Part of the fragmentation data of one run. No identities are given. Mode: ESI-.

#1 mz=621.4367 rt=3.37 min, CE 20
[175.7764,47.83]
[575.4297,43.48]
[621.4293,100.00]

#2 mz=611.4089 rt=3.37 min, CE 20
[154.1327,68.55]
[207.8552,51.42]
[318.7260,77.15]
[343.2945,100.00]

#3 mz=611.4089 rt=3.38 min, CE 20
[105.3407,100.00]

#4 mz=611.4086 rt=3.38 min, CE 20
[171.1358,100.00]

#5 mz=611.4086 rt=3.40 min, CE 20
[201.3307,100.00]

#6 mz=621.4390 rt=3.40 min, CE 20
[135.9011,30.35]
[263.0858,22.47]
[613.4044,41.58]
[621.4472,100.00]

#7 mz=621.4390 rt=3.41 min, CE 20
[152.9974,100.00]

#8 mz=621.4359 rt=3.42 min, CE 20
[103.3379,75.98]
[565.7231,100.00]
[589.9089,79.98]
[621.4307,79.98]

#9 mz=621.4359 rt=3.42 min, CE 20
[212.8586,100.00]

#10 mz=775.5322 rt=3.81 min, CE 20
[152.9900,28.12]
[277.2184,73.44]
[278.2247,100.00]
[713.5695,10.42]

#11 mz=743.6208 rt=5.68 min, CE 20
[158.9792,84.38]
[282.2401,100.00]
[491.3321,75.00]
[617.6417,93.75]
[743.6157,96.88]

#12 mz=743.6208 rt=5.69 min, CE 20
[170.0734,100.00]

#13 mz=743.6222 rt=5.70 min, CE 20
[176.8324,17.65]
[280.2416,25.22]
[740.8446,100.00]

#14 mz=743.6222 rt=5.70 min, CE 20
[354.7923,52.69]
[743.6229,100.00]

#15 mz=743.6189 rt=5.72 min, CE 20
[134.8913,89.99]
[255.2318,100.00]
[595.0767,89.99]

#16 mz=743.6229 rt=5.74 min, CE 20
[135.3778,59.37]
[176.8450,62.49]
[280.2400,100.00]

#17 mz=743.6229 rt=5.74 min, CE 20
[281.2506,100.00]
[347.1515,100.00]

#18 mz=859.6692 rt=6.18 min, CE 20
[140.8480,9.84]
[255.2444,13.11]
[258.8487,12.02]
[294.9211,9.84]
[519.1115,100.00]
[519.2256,10.38]
[747.3263,13.11]
[770.5867,24.58]
[845.3547,12.57]
[859.6689,43.73]

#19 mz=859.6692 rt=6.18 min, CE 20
[153.4498,55.57]
[799.4982,55.57]
[811.5834,100.00]
[859.6696,61.13]

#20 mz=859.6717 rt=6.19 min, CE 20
[375.0471,34.55]
[514.3404,87.26]
[596.1901,65.48]
[859.6801,100.00]

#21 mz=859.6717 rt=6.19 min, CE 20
[166.8439,16.56]
[255.2377,14.01]
[508.3604,35.03]
[859.6839,100.00]

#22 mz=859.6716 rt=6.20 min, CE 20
[176.8447,32.40]
[279.3447,24.07]
[798.6021,40.75]
[859.6710,100.00]

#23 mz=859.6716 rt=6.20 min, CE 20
[491.1692,48.00]
[514.6907,26.66]
[699.5372,28.00]
[771.5891,53.32]
[859.6732,100.00]

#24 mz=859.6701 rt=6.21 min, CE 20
[110.1187,37.79]
[165.0234,41.99]
[341.3867,48.29]
[683.8899,52.49]
[859.6801,100.00]

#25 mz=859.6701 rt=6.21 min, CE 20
[262.8363,39.62]
[280.2442,100.00]
[581.3013,33.96]
[812.6506,52.83]

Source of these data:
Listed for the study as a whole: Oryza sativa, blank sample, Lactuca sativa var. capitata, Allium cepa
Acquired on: Waters Xevo G2 Q-Tof
Sample: tissue: fruit storage parenchyma(fruit flesh); organism: Benincasa hispida
Data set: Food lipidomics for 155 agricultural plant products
